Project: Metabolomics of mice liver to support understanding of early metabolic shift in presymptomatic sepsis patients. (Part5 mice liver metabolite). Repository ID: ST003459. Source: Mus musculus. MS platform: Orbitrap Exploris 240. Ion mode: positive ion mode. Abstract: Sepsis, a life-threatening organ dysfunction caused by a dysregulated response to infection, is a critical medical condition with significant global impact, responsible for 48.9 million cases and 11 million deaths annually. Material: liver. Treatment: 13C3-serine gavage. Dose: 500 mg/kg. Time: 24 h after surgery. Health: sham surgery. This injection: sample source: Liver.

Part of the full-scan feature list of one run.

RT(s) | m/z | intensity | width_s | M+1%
61 | 218.186 | 1.4e5 | 3 | -
61 | 137.029 | 1.4e5 | 4 | -
61 | 250.933 | 1.3e5 | 4 | -
61 | 104.019 | 1.1e5 | 3 | -
61 | 165.024 | 9.3e4 | 3 | -
61 | 254.084 | 9.2e4 | 3 | -
61 | 231.939 | 9.0e4 | 4 | -
61 | 89.107 | 1.3e5 | 3 | -
62 | 89.964 | 6.0e5 | 6 | -
64 | 155.079 | 7.9e5 | 3 | -
64 | 70.065 | 7.0e5 | 2 | -
64 | 247.038 | 1.8e5 | 2 | -
64 | 138.053 | 1.7e5 | 3 | -
64 | 191.077 | 1.1e6 | 2 | -
64 | 171.053 | 9.9e5 | 3 | -
64 | 90.977 | 5.6e5 | 3 | -
64 | 148.116 | 3.8e5 | 3 | -
64 | 226.951 | 2.5e5 | 2 | -
64 | 112.087 | 1.9e5 | 3 | -
64 | 129.102 | 1.6e5 | 5 | -
65 | 124.923 | 1.2e6 | 3 | -
65 | 185.069 | 9.7e5 | 3 | -
65 | 298.993 | 8.3e5 | 3 | -
65 | 283.019 | 6.4e5 | 3 | -
65 | 225.023 | 5.7e5 | 3 | -
65 | 84.911 | 5.0e5 | 3 | -
65 | 320.975 | 4.3e5 | 3 | -
65 | 336.949 | 3.6e5 | 2 | -
65 | 120.966 | 2.9e5 | 2 | -
65 | 127.039 | 2.9e5 | 5 | -
65 | 225.016 | 2.6e5 | 4 | 12
65 | 156.042 | 2.5e5 | 3 | -
65 | 268.855 | 2.5e5 | 3 | -
65 | 158.964 | 1.8e5 | 2 | -
65 | 102.055 | 1.6e5 | 4 | -
65 | 305.001 | 1.4e5 | 3 | -
65 | 164.074 | 1.0e5 | 3 | -
66 | 112.896 | 1.2e6 | 2 | -
66 | 169.930 | 9.2e4 | 5 | -
66 | 243.026 | 7.4e5 | 3 | 9
66 | 261.037 | 4.0e5 | 5 | -
66 | 88.039 | 3.5e5 | 3 | 12
66 | 261.156 | 2.7e5 | 2 | -
66 | 204.134 | 2.4e5 | 3 | -
66 | 234.145 | 2.1e5 | 4 | -
66 | 275.053 | 1.8e5 | 3 | -
66 | 177.123 | 1.7e5 | 3 | -
66 | 303.214 | 1.5e5 | 4 | -
66 | 273.037 | 1.2e5 | 3 | -
66 | 237.016 | 9.2e4 | 4 | -
67 | 98.984 | 7.5e5 | 3 | -
67 | 173.021 | 6.6e5 | 3 | -
67 | 270.120 | 4.4e5 | 2 | -
67 | 198.097 | 3.7e5 | 2 | -
67 | 241.031 | 2.8e5 | 3 | -
67 | 201.934 | 2.7e5 | 2 | -
67 | 109.028 | 2.6e5 | 3 | -
67 | 171.017 | 2.4e5 | 2 | -
67 | 194.033 | 1.2e5 | 3 | -
67 | 118.050 | 1.2e5 | 2 | -
67 | 175.964 | 1.1e5 | 3 | -
67 | 309.166 | 1.0e5 | 4 | -
68 | 251.037 | 1.1e6 | 2 | -
68 | 163.978 | 6.1e5 | 3 | -
68 | 148.004 | 5.7e5 | 3 | -
68 | 191.139 | 5.2e5 | 3 | -
68 | 157.074 | 4.7e5 | 3 | -
68 | 116.034 | 4.3e5 | 3 | -
68 | 95.060 | 3.9e5 | 3 | -
68 | 74.024 | 3.8e5 | 3 | -
68 | 87.055 | 3.1e5 | 3 | -
68 | 83.060 | 2.7e5 | 3 | -
68 | 127.022 | 1.6e5 | 3 | -
68 | 178.059 | 1.2e5 | 2 | -
68 | 86.096 | 7.7e5 | 3 | -
68 | 206.055 | 6.9e5 | 3 | -
68 | 367.140 | 6.7e5 | 2 | -
68 | 275.171 | 6.2e5 | 3 | 16
68 | 108.011 | 5.5e5 | 3 | -
68 | 248.160 | 5.0e5 | 4 | -
68 | 196.968 | 4.1e5 | 3 | -
68 | 185.071 | 3.8e5 | 3 | -
68 | 125.000 | 3.2e5 | 3 | -
68 | 193.082 | 2.6e5 | 2 | -
68 | 262.140 | 1.9e5 | 4 | -
68 | 256.001 | 1.4e5 | 3 | -
68 | 204.087 | 1.2e5 | 3 | -
68 | 197.952 | 1.1e5 | 3 | -
68 | 233.970 | 1.1e5 | 3 | -
69 | 216.063 | 8.6e5 | 3 | 9
69 | 290.100 | 6.9e5 | 3 | -
69 | 198.053 | 2.6e5 | 3 | -
69 | 283.998 | 1.7e5 | 3 | -
70 | 189.980 | 5.8e5 | 3 | -
70 | 291.166 | 1.7e5 | 3 | -
70 | 110.027 | 1.5e5 | 3 | -
70 | 173.056 | 9.2e4 | 5 | -
70 | 190.082 | 9.2e4 | 3 | -
70 | 163.071 | 1.8e5 | 3 | -
70 | 172.992 | 1.3e5 | 12 | -
71 | 101.071 | 5.6e5 | 3 | -
71 | 185.032 | 4.2e5 | 3 | -
71 | 560.079 | 3.6e5 | 5 | -
71 | 326.108 | 2.9e5 | 3 | -
71 | 169.058 | 2.5e5 | 4 | -
71 | 290.087 | 1.9e5 | 3 | -
72 | 121.099 | 2.0e5 | 3 | -
72 | 332.193 | 1.5e5 | 3 | -
72 | 179.055 | 1.2e5 | 4 | -
72 | 432.222 | 6.0e5 | 3 | -
72 | 431.088 | 5.0e5 | 2 | -
72 | 158.092 | 2.6e5 | 3 | -
72 | 247.058 | 2.5e5 | 3 | -
72 | 132.066 | 2.3e5 | 3 | -
72 | 177.087 | 1.8e5 | 4 | -
72 | 221.077 | 1.7e5 | 5 | -
72 | 298.052 | 1.4e5 | 3 | -
72 | 248.088 | 9.8e4 | 4 | -
73 | 153.092 | 6.1e5 | 3 | -
73 | 125.001 | 5.3e5 | 3 | -
73 | 284.135 | 4.4e5 | 3 | -
73 | 257.125 | 3.9e5 | 5 | -
73 | 178.107 | 2.7e5 | 4 | -
73 | 210.134 | 2.4e5 | 3 | -
73 | 204.098 | 2.4e5 | 4 | -
73 | 124.998 | 1.9e5 | 3 | -
73 | 140.143 | 1.9e5 | 3 | -
73 | 176.116 | 1.6e5 | 3 | -
73 | 71.073 | 1.3e5 | 2 | -
73 | 130.054 | 1.1e5 | 5 | -
73 | 134.118 | 9.0e4 | 3 | -
74 | 154.134 | 1.2e6 | 3 | -
74 | 280.995 | 9.9e5 | 4 | 11
74 | 276.155 | 8.9e5 | 3 | -
74 | 163.060 | 8.8e5 | 3 | -
74 | 446.159 | 8.5e5 | 3 | 34
74 | 127.039 | 5.5e5 | 3 | -
74 | 124.087 | 4.9e5 | 3 | -
74 | 358.035 | 4.5e5 | 3 | -
74 | 201.107 | 4.1e5 | 3 | -
74 | 283.110 | 3.9e5 | 3 | -
74 | 162.076 | 3.9e5 | 3 | -
74 | 294.148 | 3.4e5 | 3 | -
74 | 97.028 | 3.4e5 | 4 | -
74 | 382.043 | 3.2e5 | 2 | -
74 | 247.985 | 2.4e5 | 3 | -
74 | 183.097 | 2.1e5 | 3 | -
74 | 69.034 | 1.7e5 | 4 | -
74 | 277.140 | 1.6e5 | 3 | -
74 | 135.081 | 1.5e5 | 3 | -
74 | 109.028 | 1.2e5 | 5 | -
74 | 206.103 | 1.2e5 | 3 | -
74 | 207.097 | 5.1e5 | 2 | -
75 | 175.058 | 4.8e5 | 2 | -
75 | 206.063 | 4.0e5 | 3 | -
75 | 386.126 | 2.4e5 | 3 | -
76 | 105.104 | 6.7e5 | 3 | -
76 | 289.162 | 1.8e5 | 3 | -
76 | 285.119 | 1.1e5 | 3 | -
77 | 119.084 | 9.8e5 | 3 | -
77 | 156.042 | 4.6e5 | 4 | -
77 | 237.181 | 3.6e5 | 3 | -
77 | 132.102 | 2.7e5 | 3 | -
77 | 205.082 | 1.4e5 | 4 | -
77 | 263.889 | 1.0e5 | 7 | -
78 | 73.969 | 3.7e5 | 27 | -
78 | 176.103 | 2.1e5 | 3 | -
78 | 163.940 | 1.2e5 | 13 | -
78 | 264.873 | 1.1e5 | 7 | -
78 | 159.946 | 8.8e4 | 14 | -
78 | 166.053 | 8.4e5 | 3 | -
78 | 233.063 | 3.9e5 | 5 | -
78 | 241.129 | 3.5e5 | 3 | -
78 | 210.097 | 3.1e5 | 4 | -
78 | 249.037 | 2.0e5 | 5 | -
78 | 228.108 | 1.9e5 | 3 | -
78 | 159.076 | 1.8e5 | 4 | -
79 | 168.087 | 7.5e5 | 3 | -
79 | 146.081 | 3.1e5 | 3 | -
79 | 262.103 | 1.8e5 | 6 | -
79 | 189.016 | 1.4e5 | 2 | -
79 | 132.066 | 1.0e5 | 3 | -
79 | 148.097 | 9.7e4 | 3 | -
80 | 186.076 | 1.1e6 | 3 | 12
80 | 144.066 | 2.0e5 | 4 | -
80 | 150.076 | 2.0e5 | 3 | -
80 | 118.943 | 1.7e5 | 31 | -
80 | 133.050 | 1.5e5 | 3 | -
80 | 86.096 | 1.1e5 | 10 | -
80 | 260.053 | 1.0e6 | 3 | 12
80 | 222.097 | 9.7e5 | 3 | -
80 | 177.087 | 5.0e5 | 3 | -
80 | 147.076 | 4.9e5 | 3 | -
80 | 138.055 | 4.4e5 | 3 | -
80 | 168.066 | 3.1e5 | 3 | -
80 | 465.169 | 2.5e5 | 3 | -
80 | 201.087 | 1.4e5 | 3 | -
80 | 286.961 | 1.1e5 | 3 | -
81 | 90.055 | 4.9e5 | 3 | -
82 | 140.068 | 4.9e5 | 2 | -
